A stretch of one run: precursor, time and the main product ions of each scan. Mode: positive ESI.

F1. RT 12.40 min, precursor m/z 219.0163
61.011 : 2; 116.966 : 2; 130.982 : 7; 144.998 : 26; 159.013 : 100; 173.029 : 11; 201.103 : 3; 205.001 : 3; 219.017 : 11

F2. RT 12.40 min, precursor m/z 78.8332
61.011 : 33; 62.019 : 8; 62.990 : 4; 63.998 : 100

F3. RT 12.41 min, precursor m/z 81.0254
63.007 : 36; 64.014 : 8; 64.986 : 4; 65.994 : 100

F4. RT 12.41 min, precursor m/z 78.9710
61.011 : 33; 62.019 : 8; 62.990 : 3; 63.998 : 100

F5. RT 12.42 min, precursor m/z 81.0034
63.007 : 36; 64.014 : 9; 64.986 : 4; 65.994 : 100

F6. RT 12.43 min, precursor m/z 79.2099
61.011 : 33; 62.019 : 9; 62.990 : 4; 63.998 : 100

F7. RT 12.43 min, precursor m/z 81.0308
63.007 : 35; 64.014 : 8; 64.986 : 4; 65.994 : 100

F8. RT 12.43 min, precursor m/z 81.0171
63.007 : 22; 64.014 : 5; 64.986 : 2; 65.994 : 60; 81.017 : 100

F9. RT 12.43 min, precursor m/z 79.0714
61.011 : 35; 62.019 : 8; 62.990 : 4; 63.998 : 100

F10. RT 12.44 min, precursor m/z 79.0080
61.011 : 33; 62.019 : 8; 62.990 : 4; 63.998 : 100

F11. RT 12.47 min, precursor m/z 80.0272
53.039 : 1; 62.010 : 8; 62.014 : 22; 62.990 : 1; 63.018 : 2; 63.022 : 5; 63.998 : 36; 64.997 : 24; 65.001 : 30; 80.025 : 100

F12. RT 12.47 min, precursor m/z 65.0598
63.994 : 3; 64.986 : 100; 64.997 : 24; 65.001 : 27; 65.006 : 19; 65.039 : 13

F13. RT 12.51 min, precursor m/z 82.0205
62.014 : 1; 64.010 : 22; 64.986 : 1; 65.018 : 5; 65.994 : 33; 66.997 : 28; 82.021 : 100

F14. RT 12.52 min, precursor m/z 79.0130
61.011 : 33; 62.019 : 9; 62.990 : 4; 63.998 : 100

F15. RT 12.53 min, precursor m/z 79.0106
61.011 : 35; 62.019 : 8; 62.990 : 4; 63.998 : 100

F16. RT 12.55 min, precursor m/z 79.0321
61.011 : 35; 62.019 : 8; 62.990 : 4; 63.998 : 100

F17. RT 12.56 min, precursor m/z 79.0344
61.011 : 33; 62.019 : 8; 62.990 : 3; 63.998 : 100

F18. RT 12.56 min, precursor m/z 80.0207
53.039 : 1; 62.010 : 8; 62.014 : 22; 62.990 : 1; 63.018 : 2; 63.022 : 5; 63.998 : 35; 64.997 : 24; 65.001 : 30; 80.022 : 38; 80.025 : 100

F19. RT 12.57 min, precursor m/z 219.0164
61.011 : 2; 116.966 : 2; 130.982 : 6; 144.998 : 27; 159.013 : 100; 173.029 : 14; 176.970 : 2; 201.066 : 10; 205.001 : 2; 219.017 : 11

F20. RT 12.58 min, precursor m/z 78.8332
61.011 : 34; 62.019 : 8; 62.990 : 4; 63.998 : 100

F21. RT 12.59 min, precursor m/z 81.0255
63.007 : 35; 64.014 : 9; 64.986 : 4; 65.994 : 100

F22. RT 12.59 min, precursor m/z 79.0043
61.011 : 34; 62.019 : 8; 62.990 : 4; 63.998 : 100

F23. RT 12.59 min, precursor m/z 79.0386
61.011 : 34; 62.019 : 9; 62.990 : 4; 63.998 : 100

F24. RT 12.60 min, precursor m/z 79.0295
61.011 : 34; 62.019 : 8; 62.990 : 4; 63.998 : 100

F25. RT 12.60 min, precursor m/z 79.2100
61.011 : 33; 62.019 : 8; 62.990 : 4; 63.998 : 100

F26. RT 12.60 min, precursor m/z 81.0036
63.007 : 36; 64.014 : 8; 64.986 : 4; 65.994 : 100

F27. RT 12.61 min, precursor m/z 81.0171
63.007 : 22; 64.014 : 5; 64.986 : 2; 65.994 : 62; 81.017 : 100

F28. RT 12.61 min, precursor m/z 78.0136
61.011 : 16; 62.019 : 3; 62.990 : 100; 63.998 : 38; 78.014 : 32

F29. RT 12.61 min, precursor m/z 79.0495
61.011 : 34; 62.019 : 8; 62.990 : 4; 63.998 : 100

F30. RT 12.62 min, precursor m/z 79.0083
61.011 : 34; 62.019 : 9; 62.990 : 4; 63.998 : 100

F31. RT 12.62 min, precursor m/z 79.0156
61.011 : 34; 62.019 : 8; 62.990 : 4; 63.998 : 100

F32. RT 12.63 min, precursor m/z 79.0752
61.011 : 35; 62.019 : 8; 62.990 : 3; 63.998 : 100

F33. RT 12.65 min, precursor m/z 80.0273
53.039 : 1; 62.010 : 9; 62.014 : 22; 62.990 : 1; 63.018 : 2; 63.022 : 5; 63.998 : 36; 64.997 : 23; 65.001 : 30; 80.025 : 100

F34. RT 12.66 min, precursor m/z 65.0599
55.305 : 99; 55.390 : 100

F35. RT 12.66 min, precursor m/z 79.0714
61.011 : 34; 62.019 : 8; 62.990 : 4; 63.998 : 100

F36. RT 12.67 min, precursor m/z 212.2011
124.076 : 2; 156.088 : 100; 212.201 : 70

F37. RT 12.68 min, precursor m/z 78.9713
61.011 : 34; 62.019 : 8; 62.990 : 4; 63.998 : 100

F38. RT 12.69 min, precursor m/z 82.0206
62.014 : 1; 64.010 : 21; 64.986 : 1; 65.018 : 5; 65.994 : 34; 66.997 : 27; 82.021 : 100

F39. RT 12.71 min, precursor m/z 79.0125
61.011 : 34; 62.019 : 8; 62.990 : 4; 63.998 : 100

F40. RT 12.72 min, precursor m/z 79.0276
61.011 : 33; 62.019 : 8; 62.990 : 4; 63.998 : 100

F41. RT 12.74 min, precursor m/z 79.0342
61.011 : 33; 62.019 : 8; 62.990 : 4; 63.998 : 100

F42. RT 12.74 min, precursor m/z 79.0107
61.011 : 34; 62.019 : 9; 62.990 : 4; 63.998 : 100

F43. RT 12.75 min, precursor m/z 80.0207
53.039 : 1; 62.010 : 9; 62.014 : 22; 62.990 : 1; 63.018 : 2; 63.022 : 5; 63.998 : 35; 64.997 : 24; 65.001 : 30; 80.022 : 38; 80.025 : 100

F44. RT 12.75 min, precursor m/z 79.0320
61.011 : 34; 62.019 : 8; 62.990 : 4; 63.998 : 100

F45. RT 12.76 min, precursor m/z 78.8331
61.011 : 34; 62.019 : 8; 62.990 : 4; 63.998 : 100

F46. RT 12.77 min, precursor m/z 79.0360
61.011 : 34; 62.019 : 8; 62.990 : 3; 63.998 : 100

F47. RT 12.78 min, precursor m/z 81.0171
63.007 : 22; 64.014 : 5; 64.986 : 2; 65.994 : 60; 81.017 : 100

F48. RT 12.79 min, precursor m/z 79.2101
61.011 : 34; 62.019 : 8; 62.990 : 4; 63.998 : 100

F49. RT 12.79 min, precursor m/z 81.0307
63.007 : 37; 64.014 : 9; 64.986 : 4; 65.994 : 100

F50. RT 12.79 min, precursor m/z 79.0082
61.011 : 34; 62.019 : 9; 62.990 : 4; 63.998 : 100

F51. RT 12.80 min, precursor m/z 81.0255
63.007 : 36; 64.014 : 9; 64.986 : 4; 65.994 : 100

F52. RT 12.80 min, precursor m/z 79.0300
61.011 : 34; 62.019 : 8; 62.990 : 4; 63.998 : 100

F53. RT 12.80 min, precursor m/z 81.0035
63.007 : 36; 64.014 : 9; 64.986 : 3; 65.994 : 100

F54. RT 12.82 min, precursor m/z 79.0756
61.011 : 33; 62.019 : 8; 62.990 : 4; 63.998 : 100

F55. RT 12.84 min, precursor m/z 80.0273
53.039 : 1; 62.010 : 8; 62.014 : 22; 62.990 : 1; 63.018 : 2; 63.022 : 5; 63.998 : 36; 64.997 : 24; 65.001 : 30; 80.025 : 100

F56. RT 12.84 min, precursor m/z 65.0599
54.063 : 100

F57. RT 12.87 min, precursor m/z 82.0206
62.014 : 1; 64.010 : 21; 64.986 : 1; 65.018 : 4; 65.994 : 33; 66.997 : 28; 82.021 : 100

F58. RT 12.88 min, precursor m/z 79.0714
61.011 : 33; 62.019 : 8; 62.990 : 3; 63.998 : 100

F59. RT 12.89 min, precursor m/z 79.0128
61.011 : 33; 62.019 : 8; 62.990 : 4; 63.998 : 100

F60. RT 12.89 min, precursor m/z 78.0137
61.011 : 17; 62.019 : 3; 62.990 : 100; 63.998 : 44; 78.014 : 31

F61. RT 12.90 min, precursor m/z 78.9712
61.011 : 34; 62.019 : 9; 62.990 : 4; 63.998 : 100

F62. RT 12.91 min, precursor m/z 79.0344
61.011 : 34; 62.019 : 8; 62.990 : 4; 63.998 : 100

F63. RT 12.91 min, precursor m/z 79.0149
61.011 : 33; 62.019 : 8; 62.990 : 4; 63.998 : 100

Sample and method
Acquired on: Q Exactive HF
Preparation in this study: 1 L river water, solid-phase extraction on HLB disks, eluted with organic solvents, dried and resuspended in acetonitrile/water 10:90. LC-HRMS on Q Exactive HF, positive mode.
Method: LC-HRMS Q Exactive HF, positive mode
Extract: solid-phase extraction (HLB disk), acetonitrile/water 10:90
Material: river surface water
Setting: river, Luxembourg monitoring
Dataset: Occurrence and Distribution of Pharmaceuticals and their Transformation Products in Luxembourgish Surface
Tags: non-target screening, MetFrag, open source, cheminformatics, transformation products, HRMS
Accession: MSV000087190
